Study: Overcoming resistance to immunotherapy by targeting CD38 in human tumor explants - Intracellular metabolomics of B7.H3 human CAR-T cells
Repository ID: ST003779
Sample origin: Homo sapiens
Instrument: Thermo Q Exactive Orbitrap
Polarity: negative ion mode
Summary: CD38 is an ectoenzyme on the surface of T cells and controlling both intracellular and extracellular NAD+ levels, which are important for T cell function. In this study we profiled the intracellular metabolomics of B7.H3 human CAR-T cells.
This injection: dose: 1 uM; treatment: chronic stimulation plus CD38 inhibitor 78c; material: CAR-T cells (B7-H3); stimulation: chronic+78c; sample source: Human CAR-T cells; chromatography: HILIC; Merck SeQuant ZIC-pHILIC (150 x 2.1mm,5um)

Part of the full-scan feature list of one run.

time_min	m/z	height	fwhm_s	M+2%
4.82	138.067	7.7e5	5	-
4.82	91.030	7.7e5	7	-
4.82	144.056	7.5e5	6	-
4.82	210.078	7.2e5	5	-
4.82	201.078	6.9e5	5	-
4.82	166.062	6.8e5	5	-
4.82	105.045	6.7e5	5	-
4.82	228.089	6.6e5	8	-
4.82	92.025	6.6e5	5	-
4.82	184.062	6.3e5	5	-
4.82	173.047	6.3e5	5	-
4.82	190.073	6.3e5	8	-
4.82	331.047	5.9e5	9	-
4.82	146.036	5.8e5	8	-
4.82	213.088	5.7e5	17	-
4.82	95.025	5.6e5	5	-
4.82	164.046	5.6e5	6	-
4.82	153.030	5.6e5	38	-
4.82	237.089	5.5e5	5	-
4.82	110.036	5.5e5	5	-
4.82	108.056	5.5e5	5	-
4.82	205.073	5.5e5	5	-
4.82	185.083	5.5e5	5	-
4.82	174.067	5.4e5	6	-
4.82	133.040	5.1e5	5	-
4.82	178.062	5.0e5	5	-
4.82	134.072	5.0e5	8	-
4.82	191.057	5.0e5	6	-
4.82	196.062	4.8e5	5	-
4.82	164.083	4.7e5	6	-
4.82	212.094	4.6e5	8	-
4.82	158.047	4.5e5	8	-
4.82	203.093	4.5e5	10	-
4.82	241.083	4.5e5	6	-
4.82	150.030	4.3e5	5	-
4.82	188.057	4.1e5	5	-
4.82	113.035	4.1e5	6	-
4.82	127.051	3.7e5	5	-
4.82	223.073	3.7e5	5	-
4.82	218.068	3.6e5	9	-
4.82	90.009	3.5e5	7	-
4.82	199.062	3.3e5	9	-
4.82	244.083	2.8e5	7	-
4.82	138.031	2.7e5	9	-
4.82	112.004	2.0e5	5	-
4.84	171.029	6.9e5	39	-
4.84	141.019	3.8e5	52	-
4.85	243.062	2.5e5	21	-
4.89	163.062	1.5e6	5	-
4.89	171.067	1.5e6	5	-
4.89	310.901	1.3e6	6	-
4.89	307.112	1.2e6	57	-
4.89	157.052	1.2e6	5	-
4.89	130.041	1.1e6	5	-
4.89	159.067	9.2e5	5	-
4.89	186.078	7.9e5	5	-
4.89	189.078	7.2e5	5	-
4.89	156.075	7.1e5	14	-
4.89	177.078	5.9e5	5	-
4.89	254.078	5.7e5	35	-
4.89	409.025	5.4e5	24	-
4.89	194.939	5.0e5	6	-
4.89	487.002	2.2e5	13	-
4.93	442.079	3.4e5	31	-
4.93	284.040	2.7e5	35	-
4.95	207.044	5.8e5	46	-
4.95	317.051	3.6e5	31	-
4.95	571.105	1.8e5	38	-
4.95	271.045	1.8e5	53	-
4.97	258.061	7.4e5	38	-
5.01	179.057	1.5e6	5	-
5.01	161.047	1.5e6	5	-
5.01	98.024	1.5e6	63	-
5.01	186.078	1.5e6	5	-
5.01	177.078	1.5e6	3	-
5.01	108.020	1.4e6	3	-
5.01	124.051	1.3e6	5	-
5.01	216.089	1.3e6	5	-
5.01	119.025	1.2e6	5	-
5.01	149.046	1.2e6	7	-
5.01	198.078	1.2e6	5	-
5.01	82.041	1.1e6	5	-
5.01	125.035	1.1e6	5	-
5.01	187.062	1.1e6	5	-
5.01	172.062	1.1e6	5	-
5.01	160.051	1.0e6	5	-
5.01	83.025	1.0e6	5	-
5.01	200.094	9.8e5	5	-
5.01	370.868	9.8e5	9	-
5.01	166.062	9.7e5	3	-
5.01	214.073	9.5e5	5	-
5.01	105.045	9.2e5	5	-
5.01	310.901	9.2e5	6	-
5.01	164.046	9.1e5	5	-
5.01	138.067	9.0e5	5	-
5.01	190.073	8.9e5	5	-
5.01	173.083	8.7e5	6	-
5.01	201.078	8.7e5	5	-
5.01	152.046	8.3e5	6	-
5.01	91.030	8.3e5	6	-
